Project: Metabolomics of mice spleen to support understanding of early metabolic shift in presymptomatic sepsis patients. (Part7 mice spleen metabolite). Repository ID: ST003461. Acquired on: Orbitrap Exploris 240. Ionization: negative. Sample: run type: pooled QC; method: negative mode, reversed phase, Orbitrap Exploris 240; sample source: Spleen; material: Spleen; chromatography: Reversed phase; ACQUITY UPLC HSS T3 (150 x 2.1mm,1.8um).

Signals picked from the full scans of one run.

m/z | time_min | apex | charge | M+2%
319.045 | 5.69 | 9.8e4 | - | -
218.117 | 5.69 | 9.6e4 | - | -
380.230 | 5.69 | 9.5e4 | - | -
271.039 | 5.69 | 9.3e4 | - | -
360.178 | 5.69 | 8.5e4 | - | -
681.345 | 5.69 | 7.3e4 | 2 | -
220.129 | 5.69 | 6.5e4 | - | -
243.116 | 5.69 | 6.1e4 | - | -
308.005 | 5.70 | 1.8e5 | - | -
349.152 | 5.70 | 1.6e5 | - | -
436.134 | 5.70 | 1.3e5 | - | -
303.120 | 5.70 | 1.1e5 | - | -
329.183 | 5.70 | 1.1e5 | - | -
514.214 | 5.70 | 7.1e4 | - | -
290.115 | 5.70 | 6.6e4 | - | -
911.441 | 5.70 | 5.8e4 | - | -
172.868 | 5.71 | 1.2e5 | - | -
430.181 | 5.73 | 3.2e5 | - | -
126.881 | 5.73 | 2.2e5 | - | -
180.973 | 5.73 | 1.4e5 | - | -
346.162 | 5.73 | 7.9e4 | - | -
330.167 | 5.73 | 7.0e4 | - | -
595.183 | 5.73 | 6.8e4 | - | -
320.023 | 5.73 | 6.6e4 | - | -
441.176 | 5.73 | 6.5e4 | - | -
338.859 | 5.73 | 6.1e4 | - | -
345.128 | 5.73 | 6.0e4 | - | -
528.268 | 5.73 | 6.0e4 | - | -
238.858 | 5.73 | 5.9e4 | - | -
368.995 | 5.74 | 1.3e5 | - | -
344.055 | 5.74 | 1.2e5 | - | -
896.998 | 5.74 | 1.2e5 | 2 | -
373.209 | 5.74 | 1.1e5 | - | -
219.845 | 5.74 | 8.7e4 | - | -
330.052 | 5.74 | 7.9e4 | - | -
92.920 | 5.74 | 7.9e4 | - | -
370.992 | 5.74 | 6.8e4 | - | -
358.123 | 5.75 | 3.2e5 | 1 | -
344.183 | 5.75 | 3.2e5 | 1 | -
389.053 | 5.75 | 2.7e5 | - | -
379.024 | 5.75 | 1.8e5 | - | -
338.184 | 5.75 | 1.8e5 | - | -
452.177 | 5.75 | 1.4e5 | - | -
131.035 | 5.75 | 1.0e5 | - | -
182.897 | 5.75 | 8.0e4 | - | -
374.160 | 5.75 | 7.8e4 | - | -
312.118 | 5.75 | 6.0e4 | - | -
580.286 | 5.76 | 3.7e5 | 1 | -
904.516 | 5.76 | 3.6e5 | 2 | -
136.910 | 5.76 | 2.9e5 | - | -
215.869 | 5.76 | 2.0e5 | - | -
207.931 | 5.76 | 1.9e5 | - | -
229.874 | 5.76 | 1.8e5 | - | -
239.903 | 5.76 | 1.7e5 | - | -
326.830 | 5.76 | 1.3e5 | - | -
483.221 | 5.76 | 1.0e5 | - | -
138.907 | 5.76 | 9.9e4 | - | -
371.266 | 5.76 | 8.5e4 | - | -
197.902 | 5.76 | 7.1e4 | - | -
361.117 | 5.76 | 6.7e4 | - | -
153.900 | 5.76 | 6.7e4 | - | -
221.842 | 5.76 | 6.6e4 | - | -
167.928 | 5.76 | 6.5e4 | - | -
314.172 | 5.76 | 5.8e4 | - | -
180.900 | 5.77 | 2.4e5 | - | -
170.871 | 5.77 | 2.0e5 | - | -
387.102 | 5.77 | 1.6e5 | - | -
128.878 | 5.77 | 1.5e5 | - | -
183.848 | 5.77 | 1.2e5 | - | -
164.836 | 5.77 | 1.2e5 | - | -
357.214 | 5.77 | 1.1e5 | - | -
256.955 | 5.77 | 1.1e5 | - | -
227.104 | 5.77 | 1.0e5 | - | -
309.109 | 5.77 | 1.0e5 | - | -
414.029 | 5.77 | 8.7e4 | - | -
369.031 | 5.77 | 8.4e4 | - | -
197.890 | 5.77 | 7.3e4 | - | -
248.887 | 5.77 | 7.3e4 | - | -
302.172 | 5.77 | 6.6e4 | - | -
320.886 | 5.77 | 6.0e4 | - | -
149.887 | 5.77 | 6.0e4 | - | -
404.000 | 5.77 | 5.7e4 | - | -
593.311 | 5.78 | 3.3e5 | 2 | -
373.123 | 5.78 | 1.5e5 | - | -
410.205 | 5.78 | 1.2e5 | - | -
349.026 | 5.78 | 7.2e4 | - | -
377.044 | 5.78 | 6.5e4 | - | -
358.047 | 5.78 | 6.5e4 | - | -
359.055 | 5.78 | 5.8e4 | - | -
358.198 | 5.79 | 2.4e5 | 1 | -
306.992 | 5.79 | 2.4e5 | - | -
290.115 | 5.79 | 2.0e5 | - | -
403.068 | 5.79 | 1.8e5 | - | -
393.039 | 5.79 | 9.8e4 | - | -
342.968 | 5.79 | 8.1e4 | - | -
383.011 | 5.79 | 6.7e4 | - | -
543.108 | 5.80 | 4.2e5 | - | -
437.214 | 5.80 | 4.0e5 | - | -
471.225 | 5.80 | 3.9e5 | - | -
335.034 | 5.80 | 2.6e5 | - | -
